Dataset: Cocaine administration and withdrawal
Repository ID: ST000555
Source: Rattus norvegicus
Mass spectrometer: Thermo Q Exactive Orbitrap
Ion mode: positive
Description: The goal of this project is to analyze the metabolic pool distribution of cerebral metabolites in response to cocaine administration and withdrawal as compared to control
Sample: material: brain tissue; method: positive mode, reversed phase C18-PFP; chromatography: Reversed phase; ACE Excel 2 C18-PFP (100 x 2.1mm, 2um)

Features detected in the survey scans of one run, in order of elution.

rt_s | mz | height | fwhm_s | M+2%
186 | 239.1 | 1.9e5 | 2 | -
186 | 454.9 | 1.6e5 | 2 | -
187 | 217.2 | 1.9e6 | 2 | 3
187 | 811.1 | 3.6e5 | 2 | -
187 | 811.5 | 1.5e5 | 3 | -
187 | 662.8 | 2.8e5 | 2 | -
187 | 822.6 | 2.1e5 | 4 | -
188 | 758.0 | 1.8e6 | 2 | -
188 | 606.6 | 6.2e5 | 3 | -
188 | 795.6 | 1.2e5 | 4 | -
188 | 757.4 | 3.2e5 | 3 | -
188 | 751.8 | 1.4e5 | 2 | -
189 | 720.0 | 1.9e5 | 2 | -
191 | 520.3 | 3.3e5 | 2 | 8
191 | 902.1 | 3.3e5 | 2 | -
192 | 721.9 | 3.6e5 | 2 | -
192 | 601.7 | 1.5e5 | 3 | -
192 | 785.4 | 1.3e5 | 2 | -
192 | 901.6 | 1.5e5 | 2 | -
192 | 763.0 | 1.6e5 | 2 | -
193 | 898.5 | 3.4e5 | 3 | -
193 | 599.4 | 1.5e5 | 3 | -
194 | 719.1 | 3.6e5 | 3 | -
194 | 223.0 | 1.2e5 | 3 | -
195 | 192.1 | 2.6e5 | 2 | 30
196 | 741.2 | 3.2e5 | 2 | -
196 | 740.9 | 2.1e5 | 2 | -
197 | 564.3 | 2.9e5 | 2 | 13
199 | 151.2 | 1.5e6 | 2 | 3
199 | 150.2 | 1.5e5 | 3 | -
202 | 608.3 | 1.8e5 | 2 | 11
202 | 313.2 | 1.5e5 | 2 | -
202 | 817.0 | 1.5e5 | 3 | -
204 | 204.2 | 2.3e5 | 3 | -
204 | 95.5 | 1.2e5 | 13 | -
205 | 470.0 | 4.8e5 | 2 | -
205 | 453.4 | 3.2e5 | 2 | 9
205 | 475.4 | 1.8e5 | 3 | 5
205 | 697.3 | 1.5e5 | 3 | -
205 | 871.2 | 4.0e5 | 2 | -
206 | 130.2 | 1.4e5 | 2 | -
207 | 732.2 | 1.6e5 | 3 | 29
207 | 182.2 | 2.3e6 | 3 | -
207 | 199.0 | 1.9e6 | 3 | -
207 | 360.8 | 5.3e5 | 3 | -
207 | 377.7 | 4.6e5 | 3 | -
207 | 594.9 | 2.5e5 | 3 | -
207 | 378.8 | 2.2e5 | 3 | -
207 | 738.2 | 2.0e5 | 3 | -
207 | 737.5 | 2.0e5 | 3 | -
207 | 597.9 | 1.8e5 | 3 | -
207 | 657.5 | 1.3e5 | 2 | 18
208 | 181.2 | 8.0e6 | 3 | -
208 | 180.3 | 1.4e6 | 3 | -
208 | 203.1 | 6.7e5 | 3 | -
208 | 361.8 | 4.1e5 | 2 | 7
208 | 382.9 | 2.9e5 | 2 | -
208 | 596.9 | 2.2e5 | 3 | -
208 | 593.9 | 1.9e5 | 3 | -
208 | 595.9 | 1.9e5 | 3 | -
208 | 383.9 | 1.5e5 | 2 | 9
208 | 708.5 | 1.4e5 | 2 | -
208 | 198.0 | 7.1e6 | 3 | -
208 | 135.2 | 3.4e5 | 3 | -
208 | 377.1 | 3.4e5 | 1 | -
208 | 884.0 | 1.6e5 | 3 | -
208 | 849.9 | 2.9e5 | 2 | -
208 | 250.0 | 1.4e5 | 2 | -
208 | 446.0 | 1.3e5 | 3 | -
211 | 357.3 | 2.5e5 | 2 | -
212 | 389.3 | 1.4e5 | 2 | -
212 | 95.9 | 3.1e5 | 8 | -
215 | 379.3 | 2.5e5 | 2 | -
215 | 828.8 | 1.5e5 | 2 | -
216 | 813.1 | 1.7e5 | 3 | -
216 | 813.4 | 1.7e5 | 3 | -
219 | 401.3 | 3.4e5 | 2 | -
220 | 280.3 | 1.9e5 | 3 | -
222 | 150.1 | 5.5e6 | 2 | -
222 | 151.2 | 1.3e6 | 3 | -
222 | 299.0 | 5.8e5 | 2 | -
222 | 167.0 | 5.2e5 | 3 | -
222 | 300.0 | 2.8e5 | 2 | -
222 | 298.2 | 1.9e5 | 2 | -
222 | 172.1 | 1.7e5 | 3 | -
222 | 395.3 | 1.3e5 | 1 | -
222 | 181.9 | 4.9e5 | 2 | -
222 | 183.0 | 1.3e5 | 4 | -
222 | 423.3 | 2.4e5 | 2 | 9
224 | 180.1 | 5.6e5 | 3 | -
224 | 163.1 | 1.9e5 | 3 | -
225 | 852.5 | 1.3e5 | 3 | -
226 | 445.4 | 2.8e5 | 2 | -
227 | 848.7 | 3.3e5 | 2 | -
227 | 849.4 | 3.0e5 | 2 | -
227 | 171.2 | 2.3e6 | 3 | -
227 | 243.1 | 4.2e5 | 2 | 5
227 | 341.0 | 1.9e5 | 2 | -
228 | 95.9 | 2.9e5 | 14 | -
229 | 467.4 | 3.4e5 | 2 | -
231 | 102.2 | 3.4e5 | 106 | -
231 | 319.0 | 6.7e5 | 3 | -
231 | 301.2 | 5.0e5 | 2 | -
231 | 603.9 | 4.1e5 | 2 | 23
231 | 320.0 | 3.7e5 | 3 | 9
231 | 302.2 | 3.4e5 | 3 | 12
231 | 318.2 | 1.8e5 | 3 | -
231 | 602.0 | 1.6e5 | 3 | -
232 | 602.9 | 4.3e5 | 2 | -
232 | 300.3 | 2.0e5 | 2 | -
232 | 195.9 | 3.1e5 | 15 | -
232 | 489.4 | 2.3e5 | 2 | -
234 | 511.5 | 2.5e5 | 2 | -
235 | 212.0 | 1.9e5 | 3 | -
237 | 220.0 | 1.5e5 | 3 | -
237 | 534.0 | 1.3e5 | 2 | -
237 | 533.4 | 1.9e5 | 2 | -
239 | 366.3 | 7.3e5 | 2 | 3
239 | 555.5 | 2.3e5 | 2 | -
240 | 768.6 | 1.3e5 | 2 | -
241 | 577.4 | 1.7e5 | 2 | -
241 | 578.1 | 1.4e5 | 3 | -
242 | 951.7 | 1.4e5 | 3 | -
243 | 599.4 | 1.5e5 | 2 | -
245 | 212.0 | 5.2e5 | 2 | -
245 | 139.2 | 2.9e5 | 3 | -
245 | 195.1 | 2.1e5 | 3 | -
245 | 621.5 | 1.9e5 | 2 | -
245 | 213.0 | 1.4e5 | 3 | -
245 | 846.3 | 2.2e5 | 3 | -
245 | 840.4 | 1.4e5 | 3 | -
245 | 211.3 | 1.3e5 | 2 | -
246 | 846.8 | 2.2e5 | 4 | 29
247 | 908.8 | 2.6e5 | 2 | 13
247 | 846.0 | 1.3e5 | 4 | -
247 | 976.0 | 1.3e5 | 3 | -
247 | 908.1 | 1.7e5 | 3 | -
247 | 435.2 | 1.4e5 | 2 | -
249 | 449.8 | 1.5e5 | 2 | -
249 | 665.5 | 1.2e5 | 2 | -
252 | 870.7 | 2.3e5 | 2 | -
252 | 932.8 | 2.2e5 | 3 | -
252 | 864.7 | 2.1e5 | 2 | -
252 | 479.1 | 1.7e5 | 2 | 13
252 | 869.9 | 1.6e5 | 3 | -
252 | 932.3 | 2.5e5 | 4 | -
252 | 870.3 | 2.2e5 | 4 | -
253 | 999.6 | 1.4e5 | 3 | -
254 | 493.9 | 1.7e5 | 3 | -
255 | 96.0 | 2.4e5 | 8 | -
255 | 508.5 | 1.8e5 | 3 | -
256 | 523.2 | 1.7e5 | 2 | -
257 | 966.3 | 3.2e5 | 2 | -
257 | 972.0 | 2.7e5 | 2 | 28
257 | 977.5 | 2.1e5 | 3 | -
257 | 198.0 | 1.7e5 | 3 | -
258 | 538.0 | 2.1e5 | 2 | -
259 | 552.5 | 2.2e5 | 2 | -
260 | 567.2 | 1.7e5 | 3 | -
261 | 204.8 | 1.3e5 | 12 | -
261 | 581.7 | 1.3e5 | 1 | -
262 | 582.2 | 1.6e5 | 2 | -
263 | 920.3 | 2.0e5 | 3 | -
263 | 914.8 | 1.4e5 | 3 | -
263 | 596.5 | 1.3e5 | 3 | -
263 | 908.9 | 1.3e5 | 3 | 16
263 | 96.8 | 2.1e6 | 116 | -
263 | 90.1 | 3.6e5 | 109 | -
264 | 95.9 | 3.3e5 | 6 | -
264 | 611.3 | 1.5e5 | 3 | -
267 | 198.9 | 1.8e5 | 31 | -
267 | 904.3 | 1.5e5 | 2 | -
268 | 242.0 | 1.7e6 | 2 | 5
268 | 225.2 | 7.6e5 | 3 | -
268 | 256.8 | 1.4e5 | 3 | -
269 | 256.1 | 2.0e5 | 3 | -
269 | 226.1 | 8.2e5 | 2 | -
269 | 209.2 | 3.4e5 | 2 | -
269 | 227.1 | 3.3e5 | 2 | -
269 | 199.1 | 3.3e5 | 3 | -
269 | 198.5 | 1.6e5 | 2 | -
273 | 95.4 | 1.7e5 | 3 | -
274 | 976.8 | 1.4e5 | 4 | -
276 | 974.7 | 1.3e5 | 4 | -
281 | 256.0 | 2.1e5 | 3 | 4
281 | 239.2 | 1.5e5 | 3 | 5
282 | 198.7 | 1.2e5 | 2 | -
283 | 158.2 | 4.2e5 | 2 | -
286 | 279.1 | 1.8e5 | 2 | 5
286 | 906.2 | 1.4e5 | 3 | -
287 | 95.9 | 1.8e5 | 6 | -
289 | 929.3 | 2.0e5 | 5 | -
289 | 960.9 | 1.9e5 | 2 | -
289 | 911.2 | 1.8e5 | 3 | -
289 | 883.9 | 1.6e5 | 3 | -
289 | 987.6 | 2.6e5 | 2 | -
289 | 966.5 | 2.6e5 | 4 | -
289 | 983.5 | 2.3e5 | 2 | -
289 | 963.7 | 2.0e5 | 2 | -
289 | 968.9 | 1.8e5 | 2 | -
289 | 912.3 | 1.8e5 | 3 | -
289 | 967.9 | 1.6e5 | 2 | -
289 | 972.1 | 1.5e5 | 3 | -
289 | 970.6 | 1.5e5 | 3 | -
290 | 984.9 | 2.0e5 | 2 | -
290 | 997.2 | 2.0e5 | 2 | -
290 | 927.9 | 1.7e5 | 5 | 24
290 | 993.0 | 1.7e5 | 4 | -
290 | 976.6 | 1.4e5 | 2 | -
291 | 225.3 | 3.3e5 | 3 | -
291 | 803.4 | 2.0e5 | 2 | -
292 | 906.7 | 2.9e5 | 2 | -
292 | 878.6 | 2.3e5 | 4 | -
292 | 852.0 | 2.1e5 | 2 | -
292 | 760.1 | 1.2e5 | 3 | -
295 | 374.8 | 1.3e5 | 2 | -
297 | 209.2 | 4.7e5 | 2 | -
298 | 468.1 | 2.5e5 | 2 | 10
301 | 198.7 | 1.9e5 | 5 | -
303 | 96.0 | 2.7e5 | 1 | -
303 | 306.2 | 4.8e6 | 3 | 3
303 | 289.0 | 8.8e5 | 2 | -
303 | 311.3 | 5.8e5 | 3 | -
303 | 288.4 | 2.1e5 | 3 | -
306 | 540.2 | 2.5e5 | 2 | 9
306 | 341.9 | 2.4e5 | 2 | -
306 | 164.9 | 1.4e5 | 19 | -
307 | 277.9 | 1.7e5 | 2 | -
307 | 246.2 | 1.6e5 | 2 | -
308 | 260.0 | 1.7e5 | 2 | -
309 | 324.4 | 1.4e6 | 2 | 4
309 | 323.5 | 2.6e5 | 2 | -
309 | 346.3 | 1.5e5 | 2 | -
310 | 332.1 | 4.2e5 | 2 | -
310 | 337.2 | 2.7e5 | 2 | -
310 | 612.2 | 1.4e5 | 2 | -
311 | 426.2 | 1.7e5 | 2 | -
314 | 378.2 | 1.2e7 | 3 | 4
314 | 361.1 | 3.0e6 | 2 | 4
314 | 383.4 | 1.6e6 | 2 | 4
314 | 360.5 | 5.4e5 | 1 | -
314 | 329.9 | 3.1e5 | 3 | -
314 | 279.1 | 2.8e5 | 3 | -
314 | 335.2 | 1.5e5 | 3 | -
315 | 334.0 | 2.3e5 | 2 | -
318 | 198.9 | 2.5e5 | 22 | -
318 | 87.1 | 4.8e5 | 22 | -
318 | 102.2 | 4.7e5 | 5 | 12
319 | 290.0 | 1.9e5 | 3 | -
319 | 206.2 | 1.2e5 | 3 | -
321 | 432.5 | 4.2e5 | 3 | -
322 | 450.2 | 1.7e7 | 3 | 4
322 | 433.1 | 4.8e6 | 2 | 5
322 | 455.4 | 3.5e6 | 2 | 5
322 | 492.1 | 2.5e5 | 3 | -
322 | 522.1 | 1.4e5 | 2 | -
322 | 236.4 | 1.4e5 | 2 | -
322 | 533.4 | 1.3e5 | 3 | -
322 | 245.2 | 1.3e5 | 2 | -
322 | 254.1 | 1.2e5 | 2 | -
326 | 634.3 | 1.2e5 | 5 | -
327 | 394.2 | 2.5e5 | 2 | -
327 | 504.6 | 4.5e5 | 3 | -
327 | 282.2 | 1.3e5 | 4 | -
328 | 522.3 | 1.2e7 | 2 | 6
328 | 527.4 | 3.2e6 | 2 | 6
328 | 505.2 | 3.1e6 | 2 | 5
328 | 281.2 | 1.6e5 | 2 | -
328 | 564.1 | 2.1e5 | 2 | 23
328 | 370.2 | 3.5e5 | 2 | -
328 | 375.4 | 1.3e5 | 2 | -
331 | 346.1 | 1.9e5 | 2 | -
331 | 496.4 | 1.4e5 | 2 | -
332 | 396.2 | 5.6e5 | 2 | -
332 | 401.4 | 2.1e5 | 2 | 10
333 | 599.5 | 2.3e6 | 2 | 8
333 | 576.6 | 2.5e5 | 2 | -
333 | 480.3 | 2.4e5 | 2 | -
333 | 502.4 | 1.2e5 | 2 | -
333 | 594.3 | 9.4e6 | 2 | 7
333 | 577.2 | 1.4e6 | 2 | 8
333 | 320.2 | 2.1e5 | 2 | -
333 | 325.3 | 1.7e5 | 2 | -
333 | 636.2 | 1.6e5 | 3 | -
333 | 372.2 | 4.5e5 | 2 | -
333 | 377.4 | 1.4e5 | 3 | -
337 | 343.0 | 1.5e5 | 3 | -
338 | 671.6 | 1.3e6 | 2 | 12
338 | 649.2 | 4.8e5 | 2 | 9
338 | 744.3 | 1.3e5 | 4 | -
338 | 666.4 | 4.2e6 | 2 | 10
339 | 348.2 | 2.6e5 | 2 | -
339 | 353.4 | 1.5e5 | 3 | -
339 | 327.3 | 1.4e5 | 3 | -
339 | 322.3 | 1.8e5 | 2 | -
341 | 374.1 | 9.0e5 | 2 | -
341 | 379.3 | 3.3e5 | 3 | -
341 | 734.6 | 1.7e5 | 3 | 20
344 | 738.4 | 8.1e5 | 2 | 12
344 | 378.4 | 2.6e5 | 3 | -
344 | 743.7 | 1.5e5 | 3 | -
345 | 102.2 | 5.3e5 | 5 | -
345 | 96.9 | 3.9e5 | 4 | -
349 | 660.2 | 4.3e5 | 5 | 15
349 | 610.2 | 3.7e5 | 12 | -
349 | 810.4 | 1.8e5 | 2 | 20
349 | 414.4 | 1.8e5 | 3 | -
349 | 665.6 | 1.6e5 | 5 | -
350 | 161.0 | 2.0e5 | 23 | -
350 | 615.5 | 1.4e5 | 5 | -
351 | 369.4 | 1.3e5 | 5 | -
351 | 381.4 | 3.2e5 | 2 | 12
351 | 391.1 | 2.2e5 | 2 | -
351 | 371.0 | 2.0e5 | 3 | -
351 | 413.4 | 1.3e5 | 3 | -
352 | 376.1 | 8.1e5 | 2 | -
352 | 738.8 | 4.1e5 | 2 | -
352 | 359.2 | 2.0e5 | 2 | -
352 | 609.5 | 1.5e5 | 10 | -
352 | 388.1 | 1.5e5 | 3 | -
356 | 417.4 | 6.0e5 | 5 | -
356 | 411.6 | 9.5e5 | 4 | -
356 | 802.9 | 2.7e5 | 2 | -
356 | 603.6 | 2.0e5 | 3 | -
356 | 412.9 | 1.8e5 | 4 | -
356 | 185.1 | 1.4e5 | 3 | -
356 | 799.3 | 1.3e5 | 2 | -
357 | 395.2 | 1.2e7 | 3 | 4
357 | 811.0 | 1.2e7 | 3 | 12
357 | 620.7 | 6.6e5 | 3 | 16
357 | 454.0 | 4.8e5 | 4 | -
357 | 619.4 | 2.8e5 | 3 | -
357 | 409.9 | 1.4e5 | 5 | -
357 | 805.3 | 2.0e7 | 3 | -
357 | 806.9 | 9.0e6 | 3 | -
357 | 620.3 | 5.7e5 | 5 | -
357 | 802.4 | 2.3e5 | 3 | -
357 | 826.7 | 1.6e5 | 3 | 17
357 | 622.3 | 1.4e5 | 4 | -
357 | 818.5 | 1.3e5 | 2 | -
357 | 265.1 | 1.2e5 | 3 | -
357 | 810.2 | 1.9e6 | 3 | -
357 | 808.8 | 5.0e5 | 3 | -
357 | 619.8 | 3.1e5 | 3 | -
357 | 438.7 | 1.5e5 | 3 | -
357 | 495.7 | 1.4e5 | 4 | -
359 | 623.4 | 1.9e5 | 2 | -
359 | 96.9 | 2.7e5 | 4 | -
359 | 503.2 | 1.3e5 | 3 | -
362 | 173.0 | 1.1e6 | 4 | -
362 | 206.7 | 7.4e5 | 4 | -
362 | 174.9 | 7.0e5 | 4 | -
362 | 328.7 | 6.2e5 | 3 | -
362 | 198.8 | 4.9e5 | 6 | -
362 | 330.8 | 4.9e5 | 4 | -
362 | 326.7 | 4.9e5 | 4 | -
362 | 208.7 | 4.4e5 | 3 | -
362 | 177.0 | 3.8e5 | 4 | -
362 | 282.7 | 3.0e5 | 5 | -
362 | 204.1 | 2.9e5 | 2 | -
362 | 161.0 | 2.8e5 | 3 | -
362 | 332.7 | 2.4e5 | 4 | -
362 | 176.1 | 1.8e5 | 4 | -
362 | 204.8 | 1.1e6 | 4 | -
362 | 329.9 | 2.5e5 | 4 | -
362 | 200.8 | 2.2e5 | 9 | -
362 | 256.8 | 2.1e5 | 5 | 18
362 | 268.7 | 1.9e5 | 5 | 27
362 | 288.6 | 1.8e5 | 6 | -
362 | 328.1 | 1.5e5 | 5 | -
365 | 410.6 | 1.6e5 | 4 | -
365 | 412.9 | 1.2e5 | 3 | -
365 | 636.3 | 4.0e5 | 12 | -
365 | 638.2 | 3.2e5 | 8 | -
371 | 608.4 | 1.5e5 | 16 | -
373 | 155.1 | 1.3e5 | 10 | -
374 | 186.9 | 2.7e5 | 10 | -
374 | 198.1 | 1.3e5 | 21 | -
375 | 153.1 | 2.0e5 | 5 | -
375 | 180.3 | 2.0e5 | 9 | -
375 | 212.7 | 1.8e5 | 3 | -
375 | 175.0 | 1.4e5 | 3 | -
375 | 208.8 | 1.3e5 | 3 | -
376 | 181.0 | 6.1e5 | 6 | -
376 | 139.1 | 3.2e5 | 5 | -
376 | 206.7 | 2.2e5 | 2 | -
376 | 96.2 | 1.4e5 | 3 | -
376 | 145.2 | 1.7e5 | 22 | -
376 | 90.2 | 1.4e5 | 11 | -
376 | 212.1 | 1.3e5 | 3 | -
377 | 125.1 | 2.2e5 | 5 | -
378 | 96.9 | 1.2e6 | 15 | -
378 | 182.0 | 3.8e5 | 5 | -
378 | 195.2 | 3.1e5 | 17 | -
378 | 195.8 | 2.1e6 | 10 | -
378 | 194.0 | 1.5e5 | 15 | -
379 | 164.2 | 1.4e5 | 25 | -
383 | 96.2 | 2.3e5 | 8 | -
387 | 165.0 | 2.8e5 | 24 | -
397 | 209.8 | 2.0e5 | 32 | -
